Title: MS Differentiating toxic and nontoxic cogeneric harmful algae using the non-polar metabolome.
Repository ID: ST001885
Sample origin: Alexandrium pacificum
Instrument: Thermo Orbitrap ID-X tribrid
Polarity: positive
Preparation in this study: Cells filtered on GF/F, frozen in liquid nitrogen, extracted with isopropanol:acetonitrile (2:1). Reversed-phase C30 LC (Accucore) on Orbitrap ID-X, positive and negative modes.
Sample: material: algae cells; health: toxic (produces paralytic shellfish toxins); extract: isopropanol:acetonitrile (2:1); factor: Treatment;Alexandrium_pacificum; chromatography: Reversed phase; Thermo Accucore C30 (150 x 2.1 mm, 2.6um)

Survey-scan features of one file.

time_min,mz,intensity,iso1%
2.16,686.505,2.2e6,41
2.16,353.305,1.5e6,-
2.16,311.237,1.5e6,-
2.16,1278.745,1.4e6,102
2.16,870.572,1.3e6,-
2.16,411.347,1.2e6,29
2.16,590.351,1.1e6,-
2.16,755.520,8.6e5,62
2.16,1055.622,8.5e5,85
2.16,433.329,8.2e5,-
2.16,472.400,7.1e5,-
2.16,829.577,6.5e5,-
2.16,571.342,6.2e5,-
2.16,312.240,5.9e5,-
2.16,892.583,5.7e5,88
2.16,319.284,5.6e5,-
2.16,293.226,5.5e5,-
2.16,586.468,5.4e5,-
2.16,535.321,5.3e5,-
2.17,854.493,3.7e6,43
2.17,642.479,3.0e6,43
2.17,732.483,2.7e6,40
2.17,352.321,7.7e5,-
2.17,312.363,7.6e5,-
2.17,596.489,5.9e5,-
2.18,598.453,3.8e6,24
2.18,637.305,2.1e6,46
2.18,528.426,9.8e5,34
2.18,556.457,9.6e5,-
2.18,496.436,7.1e5,-
2.18,405.298,6.4e5,33
2.18,440.410,5.7e5,-
2.18,659.287,5.7e5,-
2.18,871.072,5.3e5,-
2.19,428.373,1.3e6,28
2.19,848.558,1.0e6,82
2.19,570.473,9.3e5,39
2.19,826.545,8.4e5,89
2.19,510.364,7.8e5,-
2.19,804.532,7.4e5,109
